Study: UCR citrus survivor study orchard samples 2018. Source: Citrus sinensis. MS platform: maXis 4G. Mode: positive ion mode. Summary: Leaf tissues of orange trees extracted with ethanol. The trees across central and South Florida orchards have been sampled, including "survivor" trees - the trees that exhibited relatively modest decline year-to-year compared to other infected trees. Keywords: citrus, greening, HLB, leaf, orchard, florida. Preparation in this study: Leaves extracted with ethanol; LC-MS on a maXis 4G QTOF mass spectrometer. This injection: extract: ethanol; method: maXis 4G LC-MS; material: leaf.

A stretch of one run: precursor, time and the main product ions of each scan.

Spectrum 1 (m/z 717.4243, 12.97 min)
717.4272 <1.00>;
497.2802 <0.92>;
498.2847 <0.46>;
148.9971 <0.32>;
595.4797 <0.23>;
573.5033 <0.18>;
715.6066 <0.16>;
441.2085 <0.16>;
282.2783 <0.12>;
576.4933 <0.10>

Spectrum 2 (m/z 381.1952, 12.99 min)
313.1457 <1.00>;
125.0197 <0.18>;
379.1638 <0.18>;
257.0703 <0.17>;
197.0823 <0.16>;
379.1379 <0.16>;
123.0409 <0.11>;
211.1057 <0.11>;
271.1001 <0.11>;
181.0816 <0.10>

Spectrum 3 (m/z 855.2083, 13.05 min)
855.2055 <1.00>;
371.1034 <0.18>;
355.0711 <0.12>;
225.0428 <0.12>;
299.0624 <0.12>;
373.0995 <0.11>;
285.0143 <0.11>;
372.1035 <0.09>;
357.0809 <0.08>;
769.4678 <0.08>

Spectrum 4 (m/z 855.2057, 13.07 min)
855.2122 <1.00>;
355.0719 <0.40>;
372.1087 <0.18>;
267.0059 <0.17>;
371.1030 <0.16>;
299.0665 <0.14>;
430.0942 <0.13>;
281.0515 <0.12>;
285.0074 <0.12>;
167.0526 <0.12>

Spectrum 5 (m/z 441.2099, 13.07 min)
441.2129 <1.00>;
439.2283 <1.00>;
311.1586 <0.29>;
181.0865 <0.28>;
123.0365 <0.26>;
439.2688 <0.25>;
193.1229 <0.23>;
295.1516 <0.23>;
211.1220 <0.23>;
353.2019 <0.22>

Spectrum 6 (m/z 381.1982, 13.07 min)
313.1436 <1.00>;
123.0397 <0.28>;
379.1759 <0.26>;
239.0919 <0.23>;
183.0616 <0.20>;
314.1501 <0.15>;
215.0692 <0.15>;
379.2439 <0.15>;
177.0908 <0.14>;
209.0732 <0.13>

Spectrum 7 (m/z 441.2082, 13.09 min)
441.2096 <1.00>;
439.2235 <0.49>;
197.0756 <0.33>;
181.0817 <0.30>;
237.1060 <0.22>;
137.0560 <0.21>;
199.1005 <0.19>;
193.0804 <0.18>;
295.1448 <0.17>;
153.0499 <0.16>

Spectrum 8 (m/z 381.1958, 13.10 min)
313.1417 <1.00>;
381.1959 <0.91>;
257.0808 <0.58>;
123.0423 <0.40>;
379.2560 <0.39>;
271.0955 <0.38>;
137.0523 <0.37>;
209.0733 <0.32>;
379.1962 <0.30>;
197.0767 <0.29>

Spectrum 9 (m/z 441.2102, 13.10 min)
441.2105 <1.00>;
439.2309 <0.76>;
137.0573 <0.45>;
439.1968 <0.39>;
251.0892 <0.29>;
251.1228 <0.24>;
255.1183 <0.21>;
179.1012 <0.20>;
327.1927 <0.20>;
235.1296 <0.19>

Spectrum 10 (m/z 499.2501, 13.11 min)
497.2655 <1.00>;
499.2490 <0.94>;
237.1120 <0.46>;
123.0394 <0.40>;
369.1833 <0.32>;
137.0578 <0.30>;
235.1355 <0.29>;
265.1049 <0.25>;
142.1032 <0.21>;
179.0679 <0.21>

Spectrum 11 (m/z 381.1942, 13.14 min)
313.1413 <1.00>;
381.1980 <0.81>;
379.2424 <0.54>;
257.0801 <0.43>;
379.1685 <0.41>;
379.2030 <0.30>;
121.0623 <0.29>;
314.1474 <0.28>;
137.0564 <0.26>;
209.0803 <0.26>

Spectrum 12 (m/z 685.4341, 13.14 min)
685.4368 <1.00>;
683.4623 <0.26>;
562.4976 <0.19>;
683.3360 <0.18>;
683.5530 <0.16>;
181.0862 <0.15>;
95.0877 <0.14>;
237.1128 <0.14>;
247.2420 <0.12>;
683.6259 <0.10>

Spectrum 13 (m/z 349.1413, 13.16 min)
349.1452 <1.00>;
182.0853 <0.11>;
237.1074 <0.10>;
180.9947 <0.07>;
314.9490 <0.07>;
347.1776 <0.07>;
125.0573 <0.07>;
233.1146 <0.07>;
233.0842 <0.06>;
235.1267 <0.06>

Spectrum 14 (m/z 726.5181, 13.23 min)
599.5054 <1.00>;
600.5090 <0.29>;
723.4946 <0.13>;
601.5150 <0.10>;
337.2753 <0.10>;
95.0866 <0.09>;
724.4993 <0.07>;
183.0396 <0.06>;
148.9975 <0.06>;
81.0703 <0.05>

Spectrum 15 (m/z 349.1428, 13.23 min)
349.1410 <1.00>;
291.1243 <0.10>;
347.1803 <0.09>;
137.0673 <0.08>;
117.0507 <0.07>;
170.0280 <0.06>;
121.1003 <0.06>;
153.0562 <0.06>;
287.1339 <0.06>;
100.1109 <0.05>

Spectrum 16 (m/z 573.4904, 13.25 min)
571.5049 <1.00>;
573.4940 <0.87>;
223.0932 <0.21>;
255.1159 <0.20>;
239.2419 <0.19>;
349.1352 <0.19>;
123.0381 <0.18>;
571.2698 <0.18>;
437.1414 <0.17>;
308.1289 <0.17>

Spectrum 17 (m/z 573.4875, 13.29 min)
573.4913 <1.00>;
571.5085 <0.37>;
571.2850 <0.20>;
345.2387 <0.15>;
109.1008 <0.14>;
153.0531 <0.13>;
121.1004 <0.12>;
197.0769 <0.11>;
123.0405 <0.11>;
242.8539 <0.10>

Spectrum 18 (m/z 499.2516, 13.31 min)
499.2528 <1.00>;
497.2609 <0.82>;
123.0433 <0.66>;
197.0801 <0.36>;
165.0906 <0.31>;
293.1672 <0.26>;
309.1631 <0.26>;
195.1019 <0.24>;
371.2088 <0.23>;
266.1177 <0.23>

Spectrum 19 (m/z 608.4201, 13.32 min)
608.4207 <1.00>;
605.3172 <0.03>;
184.8855 <0.02>;
285.1215 <0.02>;
123.0425 <0.02>;
223.0933 <0.02>;
605.5293 <0.02>;
353.3024 <0.02>;
605.9581 <0.02>;
606.2841 <0.02>

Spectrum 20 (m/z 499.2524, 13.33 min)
497.2356 <1.00>;
197.0810 <0.28>;
123.0412 <0.28>;
237.1106 <0.27>;
171.0153 <0.24>;
295.1564 <0.20>;
423.2202 <0.19>;
181.0916 <0.18>;
164.0761 <0.17>;
277.1736 <0.17>

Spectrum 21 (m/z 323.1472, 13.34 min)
323.1458 <1.00>;
281.0813 <0.15>;
261.8936 <0.09>;
321.1492 <0.07>;
177.0850 <0.05>;
237.1068 <0.05>;
282.0763 <0.04>;
233.1646 <0.04>;
105.0352 <0.04>;
241.0603 <0.03>

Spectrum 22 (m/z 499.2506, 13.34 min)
497.2387 <1.00>;
499.2494 <0.93>;
497.2755 <0.55>;
123.0399 <0.54>;
137.0578 <0.42>;
497.1843 <0.26>;
193.0865 <0.25>;
223.0956 <0.21>;
496.2737 <0.19>;
293.1667 <0.19>

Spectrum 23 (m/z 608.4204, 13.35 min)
608.4199 <1.00>;
605.5016 <0.07>;
605.4199 <0.07>;
123.0394 <0.07>;
253.1051 <0.07>;
267.1201 <0.06>;
125.1339 <0.06>;
605.3833 <0.05>;
350.1394 <0.05>;
605.2888 <0.05>

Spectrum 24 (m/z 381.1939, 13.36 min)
313.1454 <1.00>;
314.1455 <0.43>;
379.1688 <0.35>;
379.2167 <0.25>;
237.1121 <0.20>;
323.1821 <0.19>;
209.0750 <0.19>;
207.1347 <0.17>;
223.0962 <0.17>;
177.0915 <0.15>

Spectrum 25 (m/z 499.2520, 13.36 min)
499.2529 <1.00>;
497.2407 <0.40>;
123.0420 <0.35>;
209.0775 <0.29>;
197.0853 <0.21>;
267.1213 <0.20>;
251.1308 <0.19>;
291.1543 <0.18>;
251.1611 <0.17>;
365.2632 <0.16>

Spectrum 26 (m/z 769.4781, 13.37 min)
769.4761 <1.00>;
489.2407 <0.16>;
325.2110 <0.14>;
211.0127 <0.07>;
326.2169 <0.05>;
490.2354 <0.05>;
170.9815 <0.04>;
467.2551 <0.04>;
397.1876 <0.04>;
197.0785 <0.03>

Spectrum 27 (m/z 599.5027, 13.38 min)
599.5035 <1.00>;
181.0852 <0.24>;
597.3348 <0.20>;
237.1054 <0.18>;
596.2958 <0.16>;
369.1880 <0.15>;
309.1776 <0.14>;
137.0572 <0.14>;
277.1410 <0.14>;
123.0420 <0.14>

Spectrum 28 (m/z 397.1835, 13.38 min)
397.1884 <1.00>;
395.2079 <0.66>;
181.0827 <0.59>;
137.0572 <0.42>;
193.0840 <0.34>;
209.0760 <0.32>;
323.1929 <0.27>;
123.0434 <0.27>;
226.9467 <0.24>;
209.0483 <0.22>

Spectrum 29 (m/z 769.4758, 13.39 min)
769.4742 <1.00>;
467.2562 <0.13>;
489.2360 <0.12>;
325.2111 <0.11>;
468.2620 <0.11>;
490.2355 <0.07>;
767.4694 <0.05>;
181.0851 <0.05>;
170.9815 <0.05>;
178.9989 <0.04>

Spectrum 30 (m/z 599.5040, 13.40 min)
599.5090 <1.00>;
123.0406 <0.34>;
237.1168 <0.27>;
597.2635 <0.25>;
313.1400 <0.23>;
596.6017 <0.21>;
597.4941 <0.19>;
597.3092 <0.19>;
597.3520 <0.18>;
401.9720 <0.17>

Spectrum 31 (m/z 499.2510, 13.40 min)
499.2538 <1.00>;
123.0409 <0.59>;
497.2357 <0.51>;
251.1671 <0.20>;
165.0539 <0.19>;
223.0981 <0.18>;
259.0954 <0.16>;
451.2148 <0.16>;
425.2234 <0.14>;
323.1529 <0.13>

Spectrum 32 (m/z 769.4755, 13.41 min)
769.4774 <1.00>;
325.2130 <0.14>;
489.2331 <0.14>;
467.2569 <0.12>;
170.9786 <0.08>;
124.9378 <0.07>;
765.5423 <0.06>;
235.0950 <0.06>;
468.2590 <0.06>;
211.0096 <0.06>

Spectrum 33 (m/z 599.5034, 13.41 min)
599.5098 <1.00>;
597.2973 <0.49>;
235.1316 <0.38>;
123.0417 <0.33>;
269.1311 <0.24>;
218.1242 <0.24>;
251.1263 <0.21>;
311.1505 <0.20>;
456.9401 <0.20>;
597.4827 <0.19>

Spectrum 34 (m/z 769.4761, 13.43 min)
769.4780 <1.00>;
489.2309 <0.17>;
325.2107 <0.14>;
467.2502 <0.13>;
170.9833 <0.09>;
326.2213 <0.05>;
490.2288 <0.05>;
237.1147 <0.04>;
767.4672 <0.04>;
468.2660 <0.04>

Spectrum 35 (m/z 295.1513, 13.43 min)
295.1509 <1.00>;
237.1126 <0.27>;
179.0677 <0.25>;
223.0923 <0.24>;
293.1354 <0.18>;
195.0928 <0.17>;
125.0211 <0.16>;
241.0826 <0.14>;
252.0724 <0.14>;
123.0387 <0.13>

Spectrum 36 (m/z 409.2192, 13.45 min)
409.2222 <1.00>;
407.2077 <0.57>;
407.2330 <0.46>;
337.1566 <0.21>;
123.0460 <0.20>;
191.0700 <0.20>;
165.0881 <0.16>;
237.1107 <0.16>;
235.1355 <0.15>;
179.0975 <0.14>

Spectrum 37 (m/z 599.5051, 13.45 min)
599.5101 <1.00>;
597.3209 <0.42>;
597.3665 <0.32>;
95.0842 <0.24>;
137.0614 <0.20>;
197.0782 <0.19>;
195.1033 <0.19>;
353.1721 <0.16>;
81.0664 <0.16>;
237.1090 <0.15>

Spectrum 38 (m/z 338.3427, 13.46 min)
338.3442 <1.00>;
83.0862 <0.12>;
209.0803 <0.11>;
282.2842 <0.11>;
114.0950 <0.10>;
304.3185 <0.09>;
233.2286 <0.09>;
251.1680 <0.09>;
303.2969 <0.08>;
107.0882 <0.08>

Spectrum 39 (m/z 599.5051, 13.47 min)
599.5023 <1.00>;
597.3359 <0.28>;
123.0383 <0.22>;
253.1094 <0.16>;
313.1612 <0.15>;
597.6028 <0.14>;
235.1290 <0.13>;
597.2854 <0.12>;
147.1137 <0.12>;
249.1089 <0.12>

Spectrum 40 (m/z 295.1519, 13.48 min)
237.1108 <1.00>;
177.0875 <0.39>;
179.0627 <0.34>;
90.9774 <0.32>;
137.0967 <0.25>;
235.0898 <0.25>;
293.1681 <0.23>;
195.0982 <0.22>;
293.1441 <0.18>;
209.0873 <0.16>

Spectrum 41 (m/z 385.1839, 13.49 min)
385.1876 <1.00>;
123.0426 <0.40>;
137.0562 <0.33>;
255.1205 <0.33>;
383.2058 <0.29>;
383.1644 <0.28>;
197.0767 <0.17>;
223.0916 <0.17>;
121.0610 <0.15>;
237.1118 <0.15>

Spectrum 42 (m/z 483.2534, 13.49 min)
481.2390 <1.00>;
311.1445 <0.36>;
209.0848 <0.33>;
263.1284 <0.22>;
255.1206 <0.19>;
339.1477 <0.18>;
337.1544 <0.17>;
97.0272 <0.17>;
481.1990 <0.16>;
123.0431 <0.16>

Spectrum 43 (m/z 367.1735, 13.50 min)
367.1759 <1.00>;
123.0402 <0.77>;
293.1397 <0.31>;
365.2249 <0.28>;
365.1910 <0.24>;
365.1393 <0.24>;
137.0583 <0.22>;
209.0752 <0.22>;
203.0501 <0.17>;
225.0796 <0.17>

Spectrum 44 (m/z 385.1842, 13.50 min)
385.1842 <1.00>;
383.1718 <0.49>;
137.0580 <0.46>;
123.0431 <0.41>;
383.2042 <0.34>;
237.1082 <0.32>;
255.1160 <0.32>;
223.0903 <0.21>;
254.1086 <0.19>;
253.1048 <0.18>

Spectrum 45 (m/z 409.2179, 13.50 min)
407.2043 <1.00>;
407.2354 <0.41>;
335.1787 <0.34>;
277.1383 <0.32>;
323.1899 <0.29>;
259.1324 <0.28>;
249.1082 <0.27>;
83.0112 <0.27>;
151.0708 <0.25>;
407.2787 <0.25>

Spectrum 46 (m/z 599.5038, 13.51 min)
599.5092 <1.00>;
597.3203 <0.42>;
596.3259 <0.22>;
353.1486 <0.18>;
95.0815 <0.17>;
177.0844 <0.17>;
309.2071 <0.17>;
327.1716 <0.17>;
596.5979 <0.17>;
313.1661 <0.16>

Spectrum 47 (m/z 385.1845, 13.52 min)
385.1850 <1.00>;
137.0583 <0.45>;
383.1672 <0.43>;
123.0420 <0.31>;
383.2035 <0.24>;
255.1244 <0.24>;
211.0948 <0.21>;
179.0734 <0.17>;
195.1031 <0.15>;
197.0825 <0.15>

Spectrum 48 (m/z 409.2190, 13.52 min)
409.2203 <1.00>;
407.2447 <0.38>;
407.2131 <0.33>;
407.1791 <0.16>;
179.0661 <0.15>;
277.1349 <0.14>;
123.0415 <0.14>;
137.0570 <0.12>;
323.1452 <0.12>;
347.1837 <0.10>

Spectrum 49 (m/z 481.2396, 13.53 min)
251.0703 <1.00>;
481.2395 <0.68>;
479.2314 <0.64>;
181.0873 <0.31>;
123.0420 <0.30>;
237.1174 <0.27>;
99.0420 <0.27>;
167.0718 <0.25>;
195.1014 <0.25>;
249.1064 <0.23>

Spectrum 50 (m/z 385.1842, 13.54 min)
385.1835 <1.00>;
383.1713 <0.54>;
383.1992 <0.49>;
137.0547 <0.40>;
237.1090 <0.33>;
123.0389 <0.29>;
197.0765 <0.21>;
255.1195 <0.19>;
309.1281 <0.19>;
80.9492 <0.18>

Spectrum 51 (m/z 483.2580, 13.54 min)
481.2395 <1.00>;
481.2777 <0.70>;
483.2604 <0.60>;
137.0549 <0.38>;
181.0857 <0.26>;
221.1183 <0.25>;
160.0322 <0.25>;
123.0452 <0.23>;
441.1291 <0.19>;
196.0670 <0.18>

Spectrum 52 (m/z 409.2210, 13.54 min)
409.2183 <1.00>;
407.2122 <0.68>;
365.3349 <0.27>;
90.9746 <0.25>;
233.1104 <0.23>;
347.1608 <0.22>;
251.1219 <0.21>;
361.1675 <0.21>;
263.1211 <0.19>;
280.1716 <0.19>

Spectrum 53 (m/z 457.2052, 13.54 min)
455.2254 <1.00>;
123.0428 <0.27>;
455.2860 <0.24>;
237.1090 <0.22>;
455.1858 <0.22>;
209.0746 <0.20>;
283.1200 <0.19>;
181.0851 <0.18>;
321.2557 <0.15>;
212.0900 <0.13>

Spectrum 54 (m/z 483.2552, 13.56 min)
481.2382 <1.00>;
483.2580 <0.58>;
123.0388 <0.41>;
137.0559 <0.36>;
209.0843 <0.34>;
223.0997 <0.25>;
393.1905 <0.22>;
221.1156 <0.21>;
312.1624 <0.21>;
211.0904 <0.19>

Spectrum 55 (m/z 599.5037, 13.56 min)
599.5114 <1.00>;
597.3224 <0.61>;
123.0427 <0.40>;
251.1289 <0.37>;
133.1010 <0.31>;
161.1290 <0.28>;
597.2755 <0.28>;
418.3136 <0.25>;
428.1686 <0.24>;
207.0333 <0.23>

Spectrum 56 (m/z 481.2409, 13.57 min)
479.2294 <1.00>;
481.2376 <0.76>;
251.0714 <0.50>;
221.0813 <0.37>;
251.1232 <0.36>;
311.1884 <0.27>;
269.0916 <0.26>;
109.0303 <0.22>;
239.0991 <0.22>;
123.0406 <0.21>

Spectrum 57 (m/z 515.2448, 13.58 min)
513.2343 <1.00>;
515.2397 <0.76>;
123.0425 <0.63>;
283.2613 <0.59>;
197.0792 <0.45>;
181.0824 <0.36>;
513.3187 <0.35>;
512.5040 <0.34>;
139.0763 <0.31>;
253.1097 <0.31>

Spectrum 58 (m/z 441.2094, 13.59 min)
441.2120 <1.00>;
439.2227 <0.84>;
123.0426 <0.82>;
237.1106 <0.48>;
137.0568 <0.47>;
197.0801 <0.40>;
209.0796 <0.40>;
177.0526 <0.26>;
379.2071 <0.25>;
124.0428 <0.24>

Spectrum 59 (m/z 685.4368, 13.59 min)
685.4341 <1.00>;
683.5223 <0.27>;
557.4750 <0.24>;
683.3354 <0.20>;
330.1936 <0.17>;
123.0384 <0.17>;
251.1309 <0.17>;
178.0954 <0.13>;
279.1180 <0.13>;
226.9852 <0.13>

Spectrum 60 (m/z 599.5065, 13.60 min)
599.5009 <1.00>;
197.0805 <0.39>;
253.1043 <0.37>;
277.1429 <0.32>;
597.3002 <0.32>;
237.1073 <0.30>;
597.2722 <0.29>;
329.1508 <0.26>;
235.1320 <0.25>;
369.1932 <0.24>

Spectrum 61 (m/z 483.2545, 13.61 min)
483.2522 <1.00>;
481.2715 <0.99>;
481.2409 <0.94>;
123.0404 <0.35>;
181.0844 <0.27>;
293.1436 <0.25>;
277.1100 <0.24>;
193.0817 <0.24>;
251.0712 <0.23>;
121.0635 <0.21>

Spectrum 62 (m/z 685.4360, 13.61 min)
685.4357 <1.00>;
123.0446 <0.31>;
683.5331 <0.26>;
683.3340 <0.18>;
331.2654 <0.17>;
309.1710 <0.16>;
293.1714 <0.16>;
383.1662 <0.15>;
596.3073 <0.14>;
239.1196 <0.13>

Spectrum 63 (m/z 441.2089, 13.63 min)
441.2127 <1.00>;
123.0421 <0.57>;
439.2338 <0.49>;
311.1469 <0.34>;
237.1096 <0.33>;
439.1958 <0.33>;
137.0605 <0.27>;
267.0892 <0.24>;
439.1468 <0.23>;
335.1331 <0.21>

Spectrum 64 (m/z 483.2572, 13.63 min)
483.2552 <1.00>;
481.2396 <0.52>;
237.1124 <0.38>;
481.2866 <0.23>;
137.0560 <0.21>;
123.0404 <0.20>;
291.1599 <0.19>;
331.8608 <0.19>;
209.0769 <0.18>;
181.0886 <0.17>

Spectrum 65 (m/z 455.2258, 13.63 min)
453.2115 <1.00>;
197.0753 <0.78>;
193.0845 <0.72>;
453.2418 <0.67>;
123.0435 <0.56>;
267.1247 <0.32>;
455.2262 <0.32>;
183.0623 <0.30>;
137.0510 <0.27>;
237.1054 <0.24>

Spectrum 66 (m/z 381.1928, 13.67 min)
313.1423 <1.00>;
123.0423 <0.74>;
379.1657 <0.58>;
257.0793 <0.56>;
209.0803 <0.52>;
379.2564 <0.45>;
379.1382 <0.39>;
137.0572 <0.35>;
215.1523 <0.33>;
271.0970 <0.32>

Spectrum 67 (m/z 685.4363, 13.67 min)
685.4434 <1.00>;
683.5508 <0.29>;
311.1494 <0.27>;
331.2665 <0.20>;
223.0964 <0.19>;
323.1529 <0.17>;
683.3495 <0.16>;
267.1108 <0.15>;
295.1657 <0.15>;
367.1857 <0.15>

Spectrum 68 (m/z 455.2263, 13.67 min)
455.2229 <1.00>;
453.2294 <0.54>;
123.0397 <0.38>;
453.1788 <0.37>;
221.1153 <0.27>;
181.0884 <0.26>;
197.0798 <0.25>;
137.0586 <0.24>;
177.0843 <0.22>;
251.1234 <0.22>

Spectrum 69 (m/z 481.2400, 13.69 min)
251.0679 <1.00>;
479.2592 <0.73>;
479.2272 <0.51>;
252.0695 <0.38>;
179.1073 <0.36>;
237.1117 <0.36>;
123.0395 <0.35>;
478.3215 <0.28>;
248.8285 <0.22>;
235.1327 <0.22>

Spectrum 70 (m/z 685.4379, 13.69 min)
685.4359 <1.00>;
295.1538 <0.47>;
683.3234 <0.29>;
367.1727 <0.20>;
255.1189 <0.20>;
183.0465 <0.18>;
123.0385 <0.18>;
237.1050 <0.17>;
359.1754 <0.17>;
331.2625 <0.15>

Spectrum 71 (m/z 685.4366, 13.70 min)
685.4305 <1.00>;
123.0420 <0.18>;
683.3342 <0.18>;
137.0966 <0.14>;
221.1148 <0.14>;
182.0867 <0.13>;
211.0932 <0.12>;
383.1893 <0.11>;
293.1692 <0.10>;
270.1505 <0.09>

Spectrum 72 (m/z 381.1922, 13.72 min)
313.1463 <1.00>;
379.1843 <0.62>;
321.1647 <0.40>;
253.1055 <0.32>;
379.1403 <0.27>;
137.0579 <0.24>;
339.1445 <0.24>;
123.0417 <0.22>;
258.0851 <0.22>;
291.1163 <0.20>

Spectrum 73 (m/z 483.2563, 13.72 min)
481.2464 <1.00>;
181.0503 <0.31>;
235.1302 <0.23>;
196.0827 <0.22>;
295.1509 <0.20>;
195.0626 <0.19>;
237.1113 <0.18>;
191.1118 <0.17>;
253.1435 <0.17>;
345.2329 <0.17>

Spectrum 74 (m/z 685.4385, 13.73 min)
685.4401 <1.00>;
253.1413 <0.18>;
683.3264 <0.18>;
557.4500 <0.14>;
270.1568 <0.14>;
197.0740 <0.12>;
325.1685 <0.12>;
123.0406 <0.11>;
683.4133 <0.10>;
683.6303 <0.10>

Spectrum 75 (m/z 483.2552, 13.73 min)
481.2384 <1.00>;
483.2504 <0.62>;
481.2824 <0.40>;
237.1153 <0.38>;
421.2560 <0.32>;
193.0855 <0.31>;
349.1823 <0.25>;
123.0423 <0.23>;
121.0635 <0.22>;
177.0895 <0.22>

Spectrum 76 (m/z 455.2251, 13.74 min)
455.2222 <1.00>;
453.2217 <0.47>;
177.0883 <0.31>;
209.0753 <0.31>;
163.0756 <0.29>;
124.0446 <0.28>;
353.1625 <0.24>;
426.8087 <0.24>;
325.1736 <0.23>;
238.1203 <0.20>

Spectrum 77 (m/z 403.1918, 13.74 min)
403.1912 <1.00>;
401.1856 <0.50>;
335.1234 <0.33>;
343.1446 <0.27>;
183.0654 <0.23>;
401.3145 <0.22>;
334.1115 <0.21>;
237.1115 <0.21>;
255.1232 <0.20>;
343.2361 <0.19>

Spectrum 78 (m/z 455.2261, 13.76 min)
455.2307 <1.00>;
181.0827 <0.75>;
453.2136 <0.55>;
237.1124 <0.50>;
267.1212 <0.45>;
123.0395 <0.43>;
193.0820 <0.36>;
121.0632 <0.35>;
253.1439 <0.34>;
223.0930 <0.32>

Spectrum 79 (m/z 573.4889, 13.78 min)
573.4886 <1.00>;
571.2775 <0.37>;
197.0776 <0.32>;
123.0405 <0.28>;
571.5142 <0.20>;
570.2943 <0.20>;
349.1417 <0.19>;
285.1058 <0.18>;
311.1421 <0.17>;
251.1243 <0.17>

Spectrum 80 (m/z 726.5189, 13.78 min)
599.5042 <1.00>;
723.4873 <0.38>;
600.5140 <0.34>;
601.5211 <0.23>;
724.4910 <0.17>;
148.9975 <0.14>;
722.4888 <0.14>;
685.4373 <0.12>;
337.2733 <0.09>;
123.1180 <0.08>

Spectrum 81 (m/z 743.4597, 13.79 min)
743.4570 <1.00>;
148.9978 <0.28>;
599.5020 <0.16>;
465.2389 <0.16>;
301.2135 <0.15>;
621.4858 <0.14>;
487.2144 <0.11>;
211.0130 <0.10>;
124.9359 <0.09>;
323.1919 <0.08>

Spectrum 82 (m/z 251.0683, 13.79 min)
123.0449 <1.00>;
117.0926 <0.81>;
194.0772 <0.71>;
195.0999 <0.71>;
120.0445 <0.67>;
166.0231 <0.52>;
205.1029 <0.29>

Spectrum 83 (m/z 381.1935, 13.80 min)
381.1899 <1.00>;
313.1426 <0.56>;
379.2057 <0.38>;
209.0800 <0.29>;
379.1736 <0.23>;
123.0399 <0.21>;
314.1436 <0.20>;
137.0572 <0.19>;
253.1077 <0.15>;
181.0857 <0.14>

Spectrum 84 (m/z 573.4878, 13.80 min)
573.4924 <1.00>;
571.2815 <0.51>;
116.0728 <0.29>;
81.0689 <0.23>;
123.0401 <0.23>;
197.0763 <0.23>;
530.9666 <0.23>;
425.2351 <0.20>;
292.1591 <0.20>;
193.0842 <0.19>

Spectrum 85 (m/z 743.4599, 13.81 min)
743.4570 <1.00>;
148.9976 <0.31>;
465.2390 <0.21>;
599.5035 <0.17>;
487.2166 <0.10>;
301.2116 <0.10>;
621.4973 <0.07>;
170.9795 <0.07>;
600.5043 <0.06>;
443.2585 <0.05>

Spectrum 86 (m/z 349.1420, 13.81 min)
349.1431 <1.00>;
347.2600 <0.12>;
135.1158 <0.08>;
347.2025 <0.07>;
347.1601 <0.07>;
208.9803 <0.07>;
193.0557 <0.06>;
237.1405 <0.06>;
289.1733 <0.06>;
311.1306 <0.06>

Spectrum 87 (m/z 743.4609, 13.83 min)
743.4627 <1.00>;
148.9969 <0.45>;
465.2361 <0.21>;
487.2233 <0.17>;
170.9814 <0.15>;
621.4907 <0.12>;
599.5038 <0.11>;
123.0404 <0.10>;
301.2100 <0.10>;
324.1966 <0.07>

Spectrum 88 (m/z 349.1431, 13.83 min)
347.1894 <1.00>;
347.1479 <0.97>;
293.1344 <0.81>;
347.2196 <0.72>;
233.1093 <0.69>;
243.0636 <0.68>;
234.9566 <0.67>;
233.0807 <0.64>;
250.1487 <0.61>;
146.0420 <0.49>

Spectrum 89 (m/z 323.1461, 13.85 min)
323.1463 <1.00>;
281.0750 <0.15>;
321.1672 <0.13>;
321.1313 <0.13>;
282.0842 <0.12>;
213.0534 <0.09>;
265.1058 <0.07>;
237.1093 <0.07>;
115.0517 <0.06>;
193.0831 <0.06>

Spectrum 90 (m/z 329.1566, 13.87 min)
327.1562 <1.00>;
329.1577 <0.56>;
285.1100 <0.27>;
239.0717 <0.26>;
259.0946 <0.17>;
203.0287 <0.16>;
297.1149 <0.14>;
217.0493 <0.11>;
211.0736 <0.10>;
263.8938 <0.09>

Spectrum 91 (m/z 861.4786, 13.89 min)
861.4766 <1.00>;
329.0293 <0.16>;
605.2372 <0.15>;
583.2551 <0.08>;
270.9880 <0.07>;
584.2575 <0.07>;
323.1974 <0.07>;
859.6884 <0.05>;
182.0509 <0.04>;
588.5357 <0.04>

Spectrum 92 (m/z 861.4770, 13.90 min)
861.4735 <1.00>;
605.2405 <0.19>;
583.2518 <0.18>;
329.0281 <0.16>;
270.9844 <0.11>;
584.2557 <0.07>;
301.2129 <0.07>;
606.2495 <0.06>;
330.0296 <0.05>;
288.9989 <0.04>

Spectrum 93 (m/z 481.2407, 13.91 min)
481.2384 <1.00>;
479.2603 <0.96>;
479.2287 <0.71>;
137.0601 <0.61>;
479.3270 <0.52>;
237.1192 <0.49>;
295.1534 <0.47>;
235.1242 <0.46>;
177.0866 <0.45>;
255.1213 <0.42>

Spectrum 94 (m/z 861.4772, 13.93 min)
861.4776 <1.00>;
605.2368 <0.15>;
329.0313 <0.14>;
270.9861 <0.08>;
583.2522 <0.07>;
640.5063 <0.03>;
323.2007 <0.03>;
639.4895 <0.03>;
606.2283 <0.03>;
859.2169 <0.02>

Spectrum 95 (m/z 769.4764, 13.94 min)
769.4735 <1.00>;
489.2339 <0.15>;
467.2525 <0.14>;
325.2107 <0.13>;
170.9770 <0.10>;
178.9996 <0.06>;
211.0087 <0.05>;
221.1184 <0.04>;
767.6087 <0.04>;
325.1664 <0.03>

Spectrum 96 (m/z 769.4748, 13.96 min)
769.4756 <1.00>;
170.9793 <0.08>;
325.2151 <0.08>;
211.0106 <0.07>;
489.2355 <0.07>;
767.4191 <0.06>;
425.2131 <0.05>;
766.4613 <0.04>;
399.2015 <0.04>;
326.2183 <0.04>

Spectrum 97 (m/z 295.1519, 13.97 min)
295.1513 <1.00>;
237.1025 <0.18>;
293.1422 <0.18>;
131.0473 <0.13>;
251.0859 <0.13>;
135.0793 <0.12>;
233.1177 <0.12>;
177.0927 <0.12>;
179.0659 <0.12>;
117.9527 <0.11>

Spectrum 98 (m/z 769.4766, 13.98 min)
769.4783 <1.00>;
489.2338 <0.22>;
170.9783 <0.13>;
325.2154 <0.13>;
467.2539 <0.12>;
326.2210 <0.08>;
767.5699 <0.06>;
137.0565 <0.06>;
767.4340 <0.06>;
765.5723 <0.05>

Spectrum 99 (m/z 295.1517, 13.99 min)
295.1517 <1.00>;
195.1000 <0.58>;
293.1708 <0.47>;
123.0418 <0.38>;
237.1095 <0.35>;
238.1147 <0.26>;
235.1418 <0.24>;
293.1422 <0.24>;
177.0854 <0.19>;
253.0799 <0.19>

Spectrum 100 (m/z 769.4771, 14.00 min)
769.4791 <1.00>;
489.2404 <0.15>;
170.9788 <0.15>;
325.2125 <0.12>;
180.0773 <0.06>;
323.2036 <0.05>;
467.2620 <0.05>;
214.9851 <0.04>;
423.2049 <0.04>;
465.2410 <0.03>

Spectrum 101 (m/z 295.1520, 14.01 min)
295.1529 <1.00>;
237.1102 <0.27>;
235.1280 <0.17>;
238.1143 <0.14>;
293.1689 <0.11>;
181.0823 <0.09>;
275.1297 <0.08>;
207.1332 <0.07>;
164.0789 <0.07>;
251.1011 <0.07>

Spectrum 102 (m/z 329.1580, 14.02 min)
327.1586 <1.00>;
329.1624 <0.42>;
271.0985 <0.26>;
297.1137 <0.24>;
241.0522 <0.19>;
285.1109 <0.16>;
123.0399 <0.16>;
239.0715 <0.14>;
137.0568 <0.10>;
90.9757 <0.08>

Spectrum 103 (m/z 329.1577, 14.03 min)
327.1571 <1.00>;
329.1553 <0.55>;
239.0721 <0.31>;
271.0984 <0.30>;
241.0497 <0.25>;
285.1118 <0.24>;
155.0832 <0.22>;
273.1062 <0.20>;
255.0617 <0.18>;
259.1027 <0.16>

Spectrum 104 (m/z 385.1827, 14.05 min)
385.1824 <1.00>;
383.1700 <0.46>;
383.2041 <0.33>;
177.0868 <0.23>;
123.0445 <0.23>;
181.0773 <0.18>;
197.0783 <0.17>;
255.1173 <0.17>;
183.0640 <0.14>;
141.0918 <0.13>

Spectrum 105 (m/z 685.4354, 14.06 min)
685.4362 <1.00>

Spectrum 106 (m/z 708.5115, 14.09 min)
663.4570 <1.00>;
383.1375 <0.54>;
495.2666 <0.52>;
607.3890 <0.46>;
327.0768 <0.44>;
708.5132 <0.37>;
551.3232 <0.34>;
439.2008 <0.33>;
664.4626 <0.28>;
688.4746 <0.24>

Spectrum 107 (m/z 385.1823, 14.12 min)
385.1802 <1.00>;
255.1232 <0.96>;
123.0415 <0.67>;
383.1697 <0.41>;
383.2038 <0.38>;
207.0940 <0.25>;
197.0812 <0.22>;
181.0794 <0.19>;
179.0645 <0.17>;
197.1111 <0.17>

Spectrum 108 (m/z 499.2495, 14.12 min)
499.2550 <1.00>;
497.2581 <0.57>;
237.1079 <0.29>;
123.0381 <0.26>;
255.1179 <0.25>;
496.2725 <0.24>;
309.1658 <0.24>;
179.1062 <0.22>;
181.0870 <0.19>;
177.0913 <0.18>

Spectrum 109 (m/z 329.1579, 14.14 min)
327.1584 <1.00>;
271.0983 <0.38>;
329.1620 <0.38>;
255.0657 <0.29>;
239.0679 <0.25>;
253.1028 <0.18>;
211.0728 <0.15>;
217.0486 <0.13>;
241.0526 <0.12>;
240.0706 <0.12>

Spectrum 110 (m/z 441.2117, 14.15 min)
441.2101 <1.00>;
137.0574 <0.55>;
439.2288 <0.53>;
439.1968 <0.46>;
123.0406 <0.35>;
253.1028 <0.29>;
293.1740 <0.27>;
251.1271 <0.27>;
193.0860 <0.26>;
237.1079 <0.22>

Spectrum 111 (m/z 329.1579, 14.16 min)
327.1621 <1.00>;
329.1624 <0.69>;
271.1003 <0.41>;
239.0710 <0.35>;
241.0499 <0.29>;
297.1124 <0.28>;
227.0683 <0.17>;
255.1220 <0.17>;
197.0833 <0.16>;
217.0467 <0.16>

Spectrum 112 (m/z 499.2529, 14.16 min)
497.2705 <1.00>;
499.2522 <0.82>;
497.2263 <0.82>;
137.0560 <0.46>;
123.0430 <0.29>;
279.1167 <0.27>;
369.2020 <0.27>;
267.1229 <0.25>;
295.1604 <0.24>;
251.1024 <0.22>

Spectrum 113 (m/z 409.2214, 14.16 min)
409.2231 <1.00>;
407.2060 <0.61>;
407.2441 <0.39>;
349.2092 <0.31>;
123.0403 <0.31>;
407.1678 <0.29>;
279.1245 <0.21>;
209.0824 <0.20>;
307.1851 <0.20>;
223.0996 <0.19>

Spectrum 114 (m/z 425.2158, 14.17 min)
425.2151 <1.00>;
423.1974 <0.76>;
123.0412 <0.43>;
251.1244 <0.34>;
181.0854 <0.30>;
235.1350 <0.25>;
237.1114 <0.22>;
349.1674 <0.20>;
177.0891 <0.19>;
293.1690 <0.19>

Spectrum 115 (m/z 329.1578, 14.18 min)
327.1589 <1.00>;
329.1537 <0.49>;
297.1126 <0.25>;
271.0948 <0.25>;
197.0798 <0.23>;
137.0576 <0.21>;
255.0600 <0.17>;
123.0380 <0.13>;
213.0569 <0.12>;
139.0351 <0.10>

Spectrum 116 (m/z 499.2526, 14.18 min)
499.2482 <1.00>;
123.0406 <0.89>;
497.2365 <0.87>;
497.2764 <0.84>;
497.1976 <0.44>;
267.1182 <0.42>;
253.1054 <0.40>;
225.1105 <0.31>;
137.0542 <0.31>;
226.9534 <0.30>

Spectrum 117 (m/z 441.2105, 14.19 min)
441.2146 <1.00>;
439.1976 <0.61>;
439.2161 <0.56>;
123.0410 <0.42>;
223.0965 <0.41>;
181.0863 <0.39>;
251.1277 <0.36>;
255.1224 <0.31>;
237.1055 <0.28>;
137.0579 <0.27>

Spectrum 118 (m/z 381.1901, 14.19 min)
381.1875 <1.00>;
379.2828 <0.30>;
379.2120 <0.30>;
379.1533 <0.23>;
314.1477 <0.22>;
215.0378 <0.21>;
137.0574 <0.18>;
379.2537 <0.17>;
224.0960 <0.17>;
181.0819 <0.16>
